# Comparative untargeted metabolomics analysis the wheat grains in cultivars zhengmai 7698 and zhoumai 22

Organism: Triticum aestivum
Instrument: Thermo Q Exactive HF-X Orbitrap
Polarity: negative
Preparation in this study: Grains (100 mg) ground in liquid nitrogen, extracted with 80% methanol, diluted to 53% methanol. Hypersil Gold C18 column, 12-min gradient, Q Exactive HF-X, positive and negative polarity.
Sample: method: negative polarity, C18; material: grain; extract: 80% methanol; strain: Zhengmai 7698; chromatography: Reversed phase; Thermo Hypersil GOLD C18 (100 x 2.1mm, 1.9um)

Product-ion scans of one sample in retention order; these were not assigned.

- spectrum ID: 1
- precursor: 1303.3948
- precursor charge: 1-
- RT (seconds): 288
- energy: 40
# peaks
#1 301.0016=1.00
#2 677.1876=0.47
#3 710.1785=0.34
#4 647.1798=0.22
#5 523.5301=0.20
#6 1133.6862=0.18
#7 202.9496=0.17

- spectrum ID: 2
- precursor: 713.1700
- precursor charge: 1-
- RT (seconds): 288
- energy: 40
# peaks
#1 300.9898=1.00
#2 290.9311=0.30
#3 351.7552=0.28
#4 699.7917=0.27
#5 518.9427=0.27
#6 170.9130=0.26

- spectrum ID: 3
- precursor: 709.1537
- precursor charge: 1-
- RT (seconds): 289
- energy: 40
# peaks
#1 301.0051=1.00
#2 663.1526=0.61
#3 243.2280=0.45
#4 213.7773=0.41
#5 480.1969=0.37
#6 147.1365=0.35

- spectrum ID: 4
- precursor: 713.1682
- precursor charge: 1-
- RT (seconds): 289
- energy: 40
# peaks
#1 214.6155=1.00
#2 214.5891=0.60
#3 301.0026=0.42
#4 300.9643=0.23
#5 62.4105=0.21
#6 62.4681=0.14
#7 50.8475=0.13
#8 78.5919=0.12
#9 88.1864=0.12

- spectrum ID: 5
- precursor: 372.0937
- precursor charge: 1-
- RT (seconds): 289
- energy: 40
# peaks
#1 249.0616=1.00
#2 122.0237=0.63
#3 372.0936=0.59
#4 113.0234=0.16
#5 85.0284=0.11
#6 59.0127=0.09
#7 75.0076=0.09
#8 71.0128=0.09
#9 99.0077=0.07
#10 231.0544=0.05
#11 300.9805=0.04
#12 87.0085=0.04
#13 95.0136=0.03
#14 89.0241=0.03
#15 249.0202=0.03
#16 78.0341=0.02
#17 117.0193=0.02

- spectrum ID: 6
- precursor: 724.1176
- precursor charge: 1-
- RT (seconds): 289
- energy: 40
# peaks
#1 216.0253=1.00
#2 301.0042=0.29
#3 101.0947=0.13
#4 459.0951=0.13
#5 656.2296=0.12
#6 62.9640=0.10

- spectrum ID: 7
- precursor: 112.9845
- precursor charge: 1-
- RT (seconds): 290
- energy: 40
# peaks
#1 62.4015=1.00
#2 62.4045=0.92
#3 85.1157=0.89
#4 58.4222=0.76
#5 59.7225=0.74

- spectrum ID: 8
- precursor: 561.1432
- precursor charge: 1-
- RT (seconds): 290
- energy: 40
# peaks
#1 216.0112=1.00
#2 301.0053=0.20
#3 323.0995=0.15
#4 300.9695=0.11
#5 119.0994=0.10

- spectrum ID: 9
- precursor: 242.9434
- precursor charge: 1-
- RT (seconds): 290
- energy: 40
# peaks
#1 174.9555=1.00
#2 146.9603=0.76
#3 216.9523=0.15
#4 118.9654=0.14
#5 87.0084=0.04
#6 175.0617=0.04
#7 128.9965=0.03

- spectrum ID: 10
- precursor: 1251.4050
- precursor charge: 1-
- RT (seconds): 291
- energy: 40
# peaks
#1 300.9725=1.00
#2 301.0141=0.44
#3 1077.7146=0.30
#4 137.8882=0.29
#5 345.1675=0.28

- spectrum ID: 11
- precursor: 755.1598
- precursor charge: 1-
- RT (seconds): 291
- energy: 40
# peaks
#1 301.0022=1.00
#2 710.9333=0.32
#3 300.9612=0.31
#4 516.4043=0.21
#5 156.8875=0.19
#6 541.2983=0.18
#7 119.0436=0.17

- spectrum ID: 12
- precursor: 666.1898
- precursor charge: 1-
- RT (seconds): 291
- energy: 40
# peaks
#1 134.0249=1.00
#2 300.9970=0.83
#3 610.3328=0.59
#4 315.3615=0.58
#5 364.8086=0.57

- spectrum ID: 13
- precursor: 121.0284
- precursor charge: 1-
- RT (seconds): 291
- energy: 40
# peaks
#1 121.0286=1.00
#2 62.3724=0.09
#3 85.7752=0.06
#4 64.0016=0.05

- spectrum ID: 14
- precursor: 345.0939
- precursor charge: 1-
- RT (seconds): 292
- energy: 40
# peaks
#1 213.0513=1.00
#2 111.0188=0.45
#3 345.0945=0.44
#4 151.0505=0.18
#5 300.9916=0.09
#6 137.0249=0.06
#7 93.0340=0.04
#8 213.0294=0.03
#9 68.0134=0.02
#10 195.0408=0.02
#11 95.0245=0.02
#12 153.1822=0.02

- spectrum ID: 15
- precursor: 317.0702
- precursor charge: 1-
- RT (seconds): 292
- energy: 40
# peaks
#1 136.9904=1.00
#2 74.9898=0.70
#3 112.9844=0.51
#4 58.9949=0.37
#5 133.0499=0.31
#6 136.0157=0.23
#7 151.0391=0.21
#8 149.0619=0.19
#9 219.1462=0.12
#10 87.0086=0.09
#11 134.0374=0.07
#12 141.0134=0.06
#13 125.0438=0.06
#14 180.9745=0.06
#15 173.0440=0.06
#16 300.9933=0.05
#17 120.9968=0.05
#18 135.9839=0.05

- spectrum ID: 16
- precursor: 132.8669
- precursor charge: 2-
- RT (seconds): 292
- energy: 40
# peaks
#1 213.7115=1.00
#2 62.4339=0.12
#3 71.9262=0.06
#4 152.7749=0.06
#5 153.6360=0.06
#6 71.0769=0.06
#7 187.2336=0.05
#8 93.4741=0.05
#9 52.0052=0.05

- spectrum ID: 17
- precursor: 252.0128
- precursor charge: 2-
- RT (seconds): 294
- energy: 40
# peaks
#1 96.9590=1.00
#2 159.9750=0.52
#3 241.0017=0.48
#4 168.0439=0.27
#5 300.9720=0.26
#6 301.0150=0.20
#7 62.4822=0.20
#8 153.0196=0.17
#9 183.0672=0.11
#10 77.7063=0.08
#11 66.1279=0.07
#12 86.2410=0.07
#13 88.6001=0.07
#14 91.3671=0.07
#15 96.5526=0.07
#16 51.1071=0.07

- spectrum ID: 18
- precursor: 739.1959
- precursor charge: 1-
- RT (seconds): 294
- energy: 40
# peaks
#1 300.9862=1.00
#2 301.0495=0.34
#3 304.2986=0.34
#4 322.1444=0.33
#5 113.9466=0.31

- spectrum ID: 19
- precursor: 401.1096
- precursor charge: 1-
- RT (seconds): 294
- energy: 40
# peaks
#1 401.1092=1.00
#2 216.7727=0.68
#3 216.7462=0.31
#4 300.9953=0.22
#5 267.0746=0.21
#6 159.0085=0.14
#7 193.0524=0.14
#8 336.6879=0.13
#9 87.0080=0.12
#10 295.0839=0.12
#11 179.0336=0.11
#12 311.8329=0.11
#13 175.8209=0.10

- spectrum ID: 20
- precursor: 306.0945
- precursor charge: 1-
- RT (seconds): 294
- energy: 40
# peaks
#1 300.9836=1.00
#2 143.0456=0.76
#3 128.0356=0.54
#4 144.0464=0.48
#5 132.9545=0.15

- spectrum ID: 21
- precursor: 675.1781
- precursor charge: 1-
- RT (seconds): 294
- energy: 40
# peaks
#1 300.9919=1.00
#2 422.1681=0.33
#3 301.0574=0.32
#4 383.2577=0.32
#5 528.7905=0.30
#6 92.0305=0.30
#7 247.9163=0.29
#8 180.1787=0.29
#9 545.2005=0.29
#10 90.0656=0.25

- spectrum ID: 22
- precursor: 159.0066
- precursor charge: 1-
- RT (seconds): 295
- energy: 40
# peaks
#1 130.9826=1.00
#2 102.9876=0.31
#3 68.9945=0.16
#4 92.9946=0.15
#5 86.9927=0.12
#6 114.9876=0.09
#7 70.9977=0.07
#8 159.0082=0.05
#9 139.0016=0.04
#10 75.0046=0.04
#11 95.0115=0.04
#12 97.0658=0.04
#13 59.0132=0.03
#14 129.0195=0.02
#15 99.0083=0.02

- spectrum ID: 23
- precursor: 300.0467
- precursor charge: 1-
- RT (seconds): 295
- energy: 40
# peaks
#1 164.0708=1.00
#2 215.8360=0.90
#3 92.0494=0.69
#4 136.0392=0.62
#5 232.0586=0.61
#6 148.0415=0.38
#7 147.0455=0.26
#8 138.0564=0.21
#9 163.0636=0.20
#10 232.0368=0.17
#11 187.9433=0.17
#12 96.9598=0.14
#13 112.8948=0.12
#14 158.8345=0.10
#15 50.9056=0.08

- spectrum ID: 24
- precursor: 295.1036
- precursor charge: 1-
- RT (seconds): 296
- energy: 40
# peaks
#1 295.1036=1.00
#2 59.0127=0.39
#3 89.0233=0.25
#4 71.0127=0.16
#5 101.0233=0.13
#6 119.0339=0.12
#7 113.0234=0.09
#8 215.2379=0.07
#9 85.0284=0.03
#10 95.0134=0.01
#11 179.0565=0.01
#12 143.0355=0.01
#13 83.0131=0.01
#14 58.0051=0.01
#15 72.9924=0.01
#16 133.0502=0.01

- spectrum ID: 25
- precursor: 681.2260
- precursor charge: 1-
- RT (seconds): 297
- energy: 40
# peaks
#1 214.1901=1.00
#2 214.2159=0.32
#3 301.0053=0.28
#4 430.7245=0.09
#5 225.2234=0.09
#6 216.9768=0.08

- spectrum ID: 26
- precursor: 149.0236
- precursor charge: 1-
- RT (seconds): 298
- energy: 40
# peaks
#1 62.4633=1.00
#2 66.9762=0.45

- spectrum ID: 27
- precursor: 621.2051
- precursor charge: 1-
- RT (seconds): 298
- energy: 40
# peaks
#1 134.0377=1.00
#2 193.0523=0.97
#3 621.2141=0.94
#4 175.0412=0.91
#5 160.0176=0.77
#6 300.9915=0.61
#7 589.6923=0.37
#8 64.9548=0.32
#9 123.9509=0.31

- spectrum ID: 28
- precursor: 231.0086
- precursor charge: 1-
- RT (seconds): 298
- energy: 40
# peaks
#1 231.0107=1.00
#2 184.9502=0.78
#3 118.9951=0.37
#4 140.9616=0.34
#5 156.9569=0.30
#6 211.0047=0.26
#7 182.9903=0.23
#8 210.9843=0.21
#9 190.9974=0.20
#10 142.9954=0.19
#11 116.9958=0.17
#12 163.0019=0.17
#13 114.9997=0.16
#14 151.0771=0.16
#15 147.0069=0.14
#16 127.0015=0.13
#17 154.9934=0.11
#18 87.0080=0.11

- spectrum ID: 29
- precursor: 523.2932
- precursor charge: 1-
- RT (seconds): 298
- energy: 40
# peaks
#1 523.2922=1.00
#2 134.0363=0.30
#3 149.0612=0.21
#4 373.2285=0.15
#5 301.0126=0.14
#6 300.9723=0.14
#7 112.9848=0.10
#8 134.0268=0.09
#9 162.0559=0.09
#10 135.0454=0.08
#11 145.0289=0.08
#12 504.5422=0.07
#13 154.1025=0.06
#14 81.0618=0.06
#15 77.9778=0.06

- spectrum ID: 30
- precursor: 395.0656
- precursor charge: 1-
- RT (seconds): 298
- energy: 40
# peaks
#1 395.0649=1.00
#2 96.9589=0.98
#3 300.9814=0.18
#4 241.0061=0.16
#5 146.9388=0.08
#6 190.9296=0.05
#7 138.9708=0.05
#8 102.9481=0.05
#9 113.0242=0.04
#10 157.9664=0.04
#11 71.0129=0.04
#12 79.9567=0.04
#13 233.1041=0.04
#14 203.1803=0.04
#15 128.0721=0.03
#16 221.8213=0.03
